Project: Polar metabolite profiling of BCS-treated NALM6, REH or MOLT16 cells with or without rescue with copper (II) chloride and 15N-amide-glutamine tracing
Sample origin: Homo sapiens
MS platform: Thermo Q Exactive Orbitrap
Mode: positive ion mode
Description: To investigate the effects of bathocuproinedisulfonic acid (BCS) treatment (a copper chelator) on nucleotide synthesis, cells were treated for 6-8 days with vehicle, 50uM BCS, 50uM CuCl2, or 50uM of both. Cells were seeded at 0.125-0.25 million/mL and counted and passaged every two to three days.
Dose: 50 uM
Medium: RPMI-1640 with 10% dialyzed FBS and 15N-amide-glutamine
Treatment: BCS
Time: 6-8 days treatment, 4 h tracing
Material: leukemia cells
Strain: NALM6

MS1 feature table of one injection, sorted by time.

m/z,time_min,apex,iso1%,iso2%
170.118,8.85,1.5e5,-,-
676.058,8.85,1.4e5,-,-
97.028,8.85,1.4e5,-,-
431.145,8.85,1.1e5,-,-
461.358,8.85,1.1e5,-,-
258.091,8.87,8.1e5,-,-
251.123,8.87,7.6e5,-,-
296.096,8.87,5.5e5,-,-
432.142,8.87,5.5e5,-,-
258.131,8.87,4.7e5,-,-
159.076,8.87,3.8e5,-,-
293.010,8.87,3.3e5,-,-
71.073,8.87,3.3e5,-,-
363.069,8.87,3.1e5,-,-
688.108,8.87,2.9e5,-,-
393.101,8.87,2.6e5,-,-
199.060,8.87,2.2e5,-,-
252.120,8.87,2.1e5,-,-
288.054,8.87,2.0e5,-,-
329.004,8.87,1.6e5,-,-
424.143,8.87,1.5e5,-,-
421.334,8.87,1.4e5,-,-
304.113,8.87,1.4e5,-,-
147.092,8.87,1.3e5,-,-
128.143,8.87,1.2e5,-,-
119.090,8.87,1.0e5,-,-
228.232,8.87,9.3e4,-,-
321.128,8.87,9.0e4,-,-
129.066,8.90,4.6e5,-,-
242.066,8.90,1.7e5,-,-
258.079,8.90,1.7e5,-,-
385.051,8.90,1.7e5,-,-
309.128,8.90,1.6e5,-,-
297.056,8.90,1.5e5,-,-
270.102,8.90,1.5e5,-,-
200.184,8.90,1.4e5,-,-
221.018,8.90,1.4e5,-,-
378.101,8.90,1.3e5,-,-
335.036,8.90,1.1e5,-,-
414.060,8.90,1.1e5,-,-
297.068,8.90,1.0e5,-,-
286.053,8.92,3.0e5,-,-
395.013,8.92,2.5e5,-,-
211.019,8.92,2.4e5,-,-
358.071,8.92,1.9e5,-,-
227.055,8.92,1.6e5,-,-
205.082,8.92,1.6e5,-,-
239.066,8.92,1.6e5,-,-
280.113,8.92,1.3e5,-,-
145.050,8.92,1.3e5,-,-
205.086,8.92,1.1e5,-,-
390.059,8.95,5.0e5,-,-
408.112,8.95,4.3e5,-,-
285.104,8.95,1.8e5,-,-
72.081,8.95,1.5e5,-,-
760.578,8.95,1.4e5,-,-
189.051,8.95,1.3e5,-,-
284.075,8.95,1.3e5,-,-
307.112,8.95,1.1e5,-,-
245.193,8.95,9.3e4,-,-
128.071,8.95,7.7e4,-,-
111.008,8.95,7.1e4,-,-
247.092,8.97,5.8e5,-,-
155.045,8.97,5.8e5,-,-
380.080,8.97,4.9e5,-,-
430.107,8.97,3.7e5,-,-
281.095,8.97,2.8e5,-,-
334.123,8.97,2.6e5,-,-
316.063,8.97,2.0e5,-,-
405.207,8.97,2.0e5,-,-
119.045,8.97,1.6e5,-,-
327.006,8.97,1.6e5,-,-
303.080,8.97,1.4e5,-,-
244.081,8.97,1.4e5,-,-
396.111,8.97,1.3e5,-,-
251.185,8.97,1.3e5,-,-
234.060,8.97,1.2e5,-,-
276.078,8.97,1.0e5,-,-
194.085,8.97,8.9e4,-,-
367.036,9.00,8.1e5,-,-
214.032,9.00,6.1e5,-,-
419.080,9.00,4.8e5,-,-
323.107,9.00,2.2e5,-,-
335.090,9.00,1.6e5,-,-
356.070,9.00,1.4e5,-,-
353.117,9.00,1.3e5,-,-
198.185,9.00,1.2e5,-,-
301.052,9.00,1.2e5,-,-
430.092,9.00,9.3e4,-,-
269.105,9.00,8.9e4,-,-
252.107,9.00,7.9e4,-,-
231.061,9.00,6.7e4,-,-
248.034,9.02,5.3e5,-,-
391.097,9.02,4.2e5,-,-
378.149,9.02,3.2e5,-,-
237.107,9.02,2.8e5,-,-
371.040,9.02,2.0e5,-,-
339.106,9.02,1.9e5,-,-
582.988,9.02,1.8e5,-,-
379.096,9.02,1.8e5,-,-
287.086,9.02,1.3e5,-,-
426.046,9.02,1.3e5,-,-
401.067,9.02,1.2e5,-,-
192.040,9.02,1.2e5,-,-
383.011,9.02,9.1e4,-,-
123.040,9.04,3.6e5,-,-
228.111,9.04,2.1e5,-,-
370.050,9.04,1.6e5,-,-
362.107,9.04,1.3e5,-,-
230.006,9.04,8.2e4,-,-
145.061,9.04,7.5e4,-,-
686.093,9.07,3.6e5,-,-
164.067,9.07,2.8e5,-,-
332.077,9.07,1.1e5,-,-
393.289,9.07,9.8e4,-,-
174.076,9.07,7.2e4,-,-
236.998,9.07,6.6e4,-,-
338.131,9.09,1.4e5,-,-
73.790,9.12,4.0e5,-,-
332.561,9.12,3.1e5,51,-
317.122,9.12,1.8e5,-,-
473.199,9.12,1.7e5,-,-
374.129,9.14,4.9e5,-,-
789.125,9.14,4.1e5,-,-
295.138,9.14,3.5e5,-,-
169.986,9.14,3.0e5,-,-
152.045,9.14,2.0e5,-,-
420.084,9.14,1.4e5,-,-
113.107,9.14,1.3e5,-,-
237.163,9.14,1.1e5,-,-
437.091,9.17,6.6e5,27,-
108.011,9.17,2.8e5,-,-
126.018,9.17,2.5e5,-,-
167.049,9.19,8.2e5,-,-
508.123,9.19,6.4e5,-,-
123.055,9.19,5.9e5,-,-
236.076,9.19,5.3e5,-,-
523.048,9.19,4.2e5,-,-
273.018,9.19,3.4e5,-,-
250.111,9.19,2.0e5,-,-
143.049,9.19,2.0e5,-,-
542.069,9.19,1.7e5,-,-
73.789,9.19,1.6e5,-,-
85.052,9.21,5.9e5,-,-
398.031,9.21,4.6e5,-,-
183.040,9.21,4.0e5,-,-
633.064,9.21,2.9e5,-,-
501.066,9.21,2.4e5,-,-
92.016,9.21,1.3e5,-,-
85.041,9.24,4.6e5,-,-
243.097,9.24,3.1e5,-,-
127.022,9.24,2.7e5,-,-
485.074,9.24,2.4e5,-,-
486.071,9.26,8.4e5,-,-
232.081,9.26,8.1e5,-,-
348.138,9.26,4.9e5,-,-
75.031,9.26,3.8e5,-,-
611.081,9.26,2.8e5,-,-
131.042,9.29,7.5e5,-,-
148.085,9.29,5.7e5,-,-
130.059,9.29,4.4e5,-,-
377.027,9.29,2.8e5,-,-
508.054,9.29,2.3e5,-,-
626.976,9.29,1.9e5,-,-
130.062,9.31,6.9e5,-,-
266.086,9.31,6.0e5,-,-
222.061,9.31,5.2e5,-,-
192.087,9.31,4.8e5,-,-
288.070,9.31,2.1e5,-,-
360.148,9.34,5.6e5,-,-
113.023,9.34,4.1e5,-,-
144.982,9.34,3.8e5,-,-
101.071,9.34,2.7e5,-,-
301.113,9.34,2.1e5,-,-
368.080,9.36,5.5e5,-,-
157.061,9.36,4.8e5,-,-
435.018,9.36,2.8e5,-,-
393.081,9.36,2.6e5,-,-
284.028,9.36,2.4e5,-,-
141.066,9.36,1.9e5,-,-
370.096,9.36,1.6e5,-,-
472.129,9.36,1.6e5,-,-
255.016,9.38,7.5e5,-,-
237.006,9.38,7.4e5,-,-
551.074,9.38,6.1e5,36,-
83.060,9.38,5.6e5,-,-
416.066,9.38,5.4e5,-,-
363.113,9.38,2.8e5,-,-
213.087,9.38,2.3e5,-,-
373.036,9.38,2.2e5,-,-
146.981,9.38,1.8e5,-,-
134.058,9.41,7.9e5,-,-
227.066,9.41,6.4e5,-,-
492.114,9.41,5.6e5,-,-
291.081,9.41,5.4e5,-,-
204.044,9.41,4.8e5,-,-
365.080,9.41,3.5e5,-,-
379.136,9.41,3.3e5,-,-
218.066,9.41,3.2e5,-,-
264.083,9.41,2.7e5,-,-
